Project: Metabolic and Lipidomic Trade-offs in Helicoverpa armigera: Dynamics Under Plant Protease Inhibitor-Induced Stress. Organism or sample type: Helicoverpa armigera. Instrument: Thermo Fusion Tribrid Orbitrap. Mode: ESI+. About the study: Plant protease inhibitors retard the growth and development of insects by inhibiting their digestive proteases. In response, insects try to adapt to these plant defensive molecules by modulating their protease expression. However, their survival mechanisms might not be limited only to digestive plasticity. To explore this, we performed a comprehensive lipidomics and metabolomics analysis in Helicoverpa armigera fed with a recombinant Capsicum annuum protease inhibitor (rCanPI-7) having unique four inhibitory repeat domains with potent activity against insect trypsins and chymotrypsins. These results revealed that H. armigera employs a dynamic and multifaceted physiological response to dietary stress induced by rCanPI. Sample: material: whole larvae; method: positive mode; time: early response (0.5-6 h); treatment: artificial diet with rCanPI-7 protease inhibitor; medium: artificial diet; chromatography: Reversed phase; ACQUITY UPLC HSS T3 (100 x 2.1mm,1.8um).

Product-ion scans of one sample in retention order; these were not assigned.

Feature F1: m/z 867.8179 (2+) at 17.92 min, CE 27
m/z	intensity
76.489	11
90.976	20
96.850	13
103.593	11
104.425	11
150.060	12
158.964	39
173.498	94
226.300	11
226.950	100
352.897	17
362.924	28
372.476	13
407.145	13
420.884	23
430.912	12
488.869	20
1218.547	13

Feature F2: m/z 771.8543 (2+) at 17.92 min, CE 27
m/z	intensity
85.614	5
89.059	7
90.976	9
148.834	5
148.844	12
148.856	6
148.875	4
158.963	16
173.500	13
184.072	15
226.950	100
227.954	21
294.938	7
362.924	42
363.926	24
396.627	5
430.911	19
431.913	17

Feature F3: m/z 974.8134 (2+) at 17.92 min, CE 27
m/z	intensity
90.976	7
158.963	10
166.207	2
173.500	18
185.584	2
226.950	77
294.937	13
338.233	2
362.924	79
430.911	100
498.898	26
566.883	11
634.871	3
1355.500	2
1550.050	2

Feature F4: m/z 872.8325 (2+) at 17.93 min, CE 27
m/z	intensity
90.976	10
133.085	4
158.963	19
173.502	11
184.072	100
226.950	44
362.924	16
408.311	3
430.911	23
498.898	6
566.885	3
573.485	4
575.500	61
575.549	4
599.500	28
621.478	3
745.475	4
804.549	8

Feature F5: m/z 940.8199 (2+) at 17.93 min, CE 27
m/z	intensity
90.976	19
112.424	6
158.963	25
173.493	7
173.502	39
212.007	6
226.950	100
362.923	33
407.282	6
430.911	37
498.898	15
566.889	6
615.116	6
634.879	6
702.860	7
1054.110	6
1424.973	6
1653.612	6

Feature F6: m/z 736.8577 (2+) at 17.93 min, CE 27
m/z	intensity
90.976	20
98.960	3
124.142	3
138.821	3
148.437	3
158.515	3
158.963	27
173.496	17
173.506	11
219.815	3
226.950	100
294.937	7
362.924	46
406.778	4
430.911	39
498.898	9
566.885	5
720.356	3

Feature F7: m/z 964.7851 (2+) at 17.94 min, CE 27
m/z	intensity
163.460	9
173.499	100
226.950	44
347.806	9
352.895	39
362.924	22
406.662	12
420.882	75
430.911	16
466.142	9
488.870	18
504.523	10
556.856	18
624.843	11
743.469	9
1254.509	10
1508.770	11
1756.019	10

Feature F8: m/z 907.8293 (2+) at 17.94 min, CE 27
m/z	intensity
90.976	10
158.963	27
173.502	100
226.950	100
227.953	24
362.924	64
363.927	19
406.226	9
406.342	10
430.911	68
431.915	27
498.897	10
625.513	10
914.109	9
1210.031	9
1366.384	9
1553.755	9
1696.912	12

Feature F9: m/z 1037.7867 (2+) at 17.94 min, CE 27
m/z	intensity
78.564	22
91.191	20
117.112	20
143.864	20
158.963	33
171.766	20
173.497	66
173.506	43
226.950	100
408.997	22
409.026	25
430.912	22
598.817	20
665.300	20
1123.708	22
1533.723	23
1676.552	23
1700.230	21

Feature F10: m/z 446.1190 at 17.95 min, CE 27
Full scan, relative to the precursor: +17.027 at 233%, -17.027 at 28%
m/z	intensity
89.059	5
91.057	30
92.056	5
92.060	4
133.085	3
149.044	18
150.043	7
167.054	18
168.054	6
225.041	8
267.736	3
325.986	4
341.015	3
342.016	15
342.995	4
343.996	7
359.026	34
360.026	100

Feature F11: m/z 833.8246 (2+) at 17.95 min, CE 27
m/z	intensity
90.977	17
98.585	13
148.822	13
148.828	15
148.841	44
148.852	23
158.964	42
173.497	32
184.073	16
226.950	100
362.925	26
420.884	22
430.913	17
715.584	13
863.705	13
1129.235	14
1404.451	14
1596.610	14

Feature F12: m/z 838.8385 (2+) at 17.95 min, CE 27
m/z	intensity
90.976	6
158.963	12
173.503	5
226.950	100
294.937	15
362.924	95
430.911	78
498.898	14
566.884	4

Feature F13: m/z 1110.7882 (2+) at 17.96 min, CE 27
m/z	intensity
90.976	9
158.963	15
173.502	17
226.950	54
294.936	7
362.924	61
362.947	6
408.619	5
430.911	100
498.898	29
566.885	29
574.298	4
634.873	12
635.003	4
702.861	6
1506.003	4
1637.385	4
1754.154	4

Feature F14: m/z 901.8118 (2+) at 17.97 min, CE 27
m/z	intensity
90.976	12
158.963	17
173.497	22
184.072	9
226.950	42
232.590	9
362.924	19
409.500	10
599.502	10
600.501	9
601.515	49
602.518	100
603.529	29
604.533	80
621.480	20
1145.542	8
1161.562	9
1479.127	9

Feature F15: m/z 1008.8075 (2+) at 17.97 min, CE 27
m/z	intensity
90.976	22
158.963	28
173.500	71
226.950	100
362.923	40
407.405	12
430.910	42
498.897	14
566.885	11
614.253	11
715.320	11
841.660	11
918.397	10
1084.832	10
1533.678	12
1537.916	10
1871.750	11
1875.765	10

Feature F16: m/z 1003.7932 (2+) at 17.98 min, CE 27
m/z	intensity
117.051	17
148.826	28
148.837	24
148.847	33
158.963	26
173.498	46
173.506	21
192.994	19
194.308	17
197.183	17
220.370	18
226.951	100
309.407	19
362.928	21
430.913	19
988.963	18
1346.322	18
1437.388	22

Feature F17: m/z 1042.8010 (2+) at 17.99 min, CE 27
m/z	intensity
90.976	7
152.137	3
158.963	11
173.500	38
225.223	3
226.950	69
281.129	3
282.321	3
294.937	10
306.169	3
338.254	3
362.924	87
430.911	100
498.898	36
566.884	16
634.871	7
1041.063	3
1774.014	4

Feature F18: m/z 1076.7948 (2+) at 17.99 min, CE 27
m/z	intensity
84.809	9
89.092	10
90.976	10
99.763	10
106.578	9
130.639	9
158.963	31
173.494	22
173.503	100
189.042	9
215.487	9
226.950	92
362.924	21
406.009	13
406.144	14
406.170	12
430.911	22
955.695	9

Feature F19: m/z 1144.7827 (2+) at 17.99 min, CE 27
m/z	intensity
86.939	15
90.976	18
158.963	40
170.662	14
173.497	73
173.506	35
224.645	13
226.950	100
244.949	13
362.926	22
382.281	14
407.593	16
407.623	18
410.073	13
430.911	30
1409.148	13
1679.225	14
1909.699	16

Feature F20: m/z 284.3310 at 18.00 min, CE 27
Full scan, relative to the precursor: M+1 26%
m/z	intensity
89.059	1
131.907	1
189.985	1
202.764	1
211.175	1
276.913	1
284.329	100

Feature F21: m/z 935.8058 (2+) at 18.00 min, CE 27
m/z	intensity
86.858	17
90.976	43
137.117	15
158.963	41
173.496	93
173.505	78
176.935	16
177.892	15
184.482	15
226.950	100
406.501	20
430.911	18
629.314	17
827.973	16
1068.151	18
1127.722	19
1538.153	19
1696.954	21

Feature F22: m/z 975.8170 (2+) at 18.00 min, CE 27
m/z	intensity
90.976	10
111.139	9
122.089	10
158.963	27
173.499	100
226.950	81
227.243	10
227.954	11
362.924	43
363.928	13
430.911	53
431.915	21
498.898	16
499.905	12
566.887	10
1204.024	10
1292.834	10
1315.688	9

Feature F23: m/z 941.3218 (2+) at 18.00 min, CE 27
m/z	intensity
90.976	22
151.753	6
158.963	28
173.496	23
173.505	23
226.950	100
231.907	5
294.938	7
362.924	33
407.002	5
407.043	8
430.911	42
498.900	13
566.888	8
585.435	5
722.383	5
926.199	5
1410.698	5

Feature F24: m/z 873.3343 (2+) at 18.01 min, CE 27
m/z	intensity
90.976	23
158.963	36
173.494	16
173.504	23
184.072	39
226.950	100
294.938	6
362.924	40
407.297	5
407.329	5
430.911	50
498.898	14
566.886	14
575.499	39
576.504	11
599.499	19
600.507	7
1288.042	5

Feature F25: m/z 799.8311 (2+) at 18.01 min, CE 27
m/z	intensity
90.976	15
158.963	34
173.497	66
173.506	27
184.072	28
216.922	15
226.950	100
234.475	11
348.277	12
352.895	22
362.922	12
418.563	11
420.884	18
430.910	17
603.256	11
728.055	11
763.586	11
1337.660	10
